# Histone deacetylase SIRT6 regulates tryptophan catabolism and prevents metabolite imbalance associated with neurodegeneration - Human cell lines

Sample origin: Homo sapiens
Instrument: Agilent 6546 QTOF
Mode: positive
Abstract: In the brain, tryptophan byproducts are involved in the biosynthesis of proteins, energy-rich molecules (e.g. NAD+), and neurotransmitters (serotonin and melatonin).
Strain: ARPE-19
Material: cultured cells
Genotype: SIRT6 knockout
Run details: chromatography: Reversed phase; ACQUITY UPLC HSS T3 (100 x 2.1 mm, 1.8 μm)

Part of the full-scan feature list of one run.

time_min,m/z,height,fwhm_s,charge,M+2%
7.99,939.849,2.8e4,6,-,-
7.99,780.065,2.6e4,5,-,-
7.99,939.739,2.5e4,6,3,-
7.99,659.902,2.2e4,5,-,-
7.99,768.391,2.2e4,5,-,-
7.99,857.971,2.1e4,5,-,-
7.99,905.552,2.1e4,15,-,-
7.99,151.035,2.1e4,60,-,-
7.99,832.256,2.1e4,8,-,-
7.99,954.963,2.0e4,5,-,-
7.99,712.437,2.0e4,5,-,-
7.99,859.466,2.0e4,5,-,-
7.99,781.517,2.0e4,5,-,-
7.99,664.875,1.9e4,5,-,-
8.01,905.917,1.1e5,11,-,-
8.01,906.008,1.0e5,11,-,-
8.01,830.341,1.0e5,10,3,-
8.01,996.307,9.2e4,11,-,-
8.01,905.734,6.9e4,10,-,-
8.01,830.256,6.6e4,10,3,-
8.01,245.186,4.8e4,6,-,-
8.01,996.108,3.8e4,13,-,-
8.01,344.254,2.4e4,16,-,-
8.01,715.060,2.3e4,6,-,-
8.03,761.193,1.1e5,5,-,-
8.03,739.761,6.4e4,13,-,-
8.03,996.808,5.3e4,13,-,-
8.03,267.119,4.1e4,8,-,-
8.03,696.247,3.6e4,10,-,-
8.03,790.343,3.5e4,10,-,-
8.03,912.009,2.7e4,8,-,-
8.03,997.007,2.7e4,9,-,-
8.03,789.345,2.6e4,10,-,-
8.03,790.544,2.2e4,9,-,-
8.03,996.004,2.2e4,13,-,-
8.05,845.154,1.5e5,13,-,-
8.05,845.297,1.5e5,11,-,-
8.05,845.226,1.4e5,13,-,-
8.05,910.164,1.3e5,15,-,-
8.05,845.369,1.2e5,13,-,-
8.05,910.089,1.2e5,11,-,-
8.05,788.878,1.1e5,13,-,-
8.05,788.945,1.1e5,13,-,-
8.05,910.242,1.1e5,10,-,-
8.05,891.801,1.1e5,6,3,-
8.05,789.012,1.1e5,13,-,-
8.05,788.811,1.0e5,13,-,-
8.05,910.011,1.0e5,11,-,-
8.05,845.011,9.2e4,13,2,-
8.05,845.440,9.1e4,13,-,-
8.05,910.319,8.7e4,11,-,-
8.05,910.395,7.9e4,11,-,-
8.05,669.353,7.6e4,6,-,-
8.05,985.845,7.5e4,13,-,-
8.05,985.761,7.5e4,13,3,-
8.05,789.146,6.7e4,13,-,-
8.05,910.473,6.7e4,14,-,-
8.05,788.744,6.6e4,13,3,-
8.05,739.637,6.4e4,13,-,-
8.05,739.699,6.3e4,13,-,-
8.05,739.573,6.0e4,11,-,-
8.05,669.604,5.6e4,5,-,-
8.05,845.584,5.6e4,11,1,-
8.05,789.212,5.5e4,13,-,-
8.05,739.824,5.5e4,11,-,-
8.05,911.776,5.3e4,25,-,-
8.05,844.940,5.1e4,13,-,-
8.05,909.856,4.9e4,10,-,-
8.05,986.178,4.6e4,11,-,-
8.05,739.511,4.6e4,11,-,-
8.05,985.678,4.4e4,11,3,-
8.05,788.678,3.9e4,11,-,-
8.05,846.796,3.9e4,9,-,-
8.05,789.279,3.7e4,10,1,-
8.05,696.306,3.6e4,10,-,-
8.05,846.867,3.4e4,10,-,-
8.05,846.723,3.2e4,11,-,-
8.05,845.656,3.1e4,13,-,-
8.05,790.410,2.9e4,10,-,-
8.05,951.005,2.7e4,11,-,-
8.05,906.461,2.7e4,10,-,-
8.05,844.867,2.7e4,11,-,-
8.05,950.887,2.7e4,9,-,-
8.05,985.594,2.6e4,11,-,-
8.05,696.364,2.4e4,10,-,-
8.05,951.063,2.4e4,14,-,-
8.05,739.448,2.4e4,9,2,-
8.05,909.779,2.2e4,6,-,-
8.05,950.946,2.2e4,14,-,-
8.05,696.424,2.2e4,6,-,-
8.05,847.011,2.0e4,6,-,-
8.07,932.708,1.2e5,18,-,-
8.07,845.083,1.2e5,13,-,-
8.07,238.045,1.0e5,6,-,-
8.07,932.645,7.9e4,16,-,-
8.07,985.928,7.7e4,11,-,-
8.07,993.063,6.3e4,18,1,-
8.07,911.860,4.3e4,21,-,-
8.07,934.764,4.1e4,15,-,-
8.07,934.886,4.0e4,16,-,-
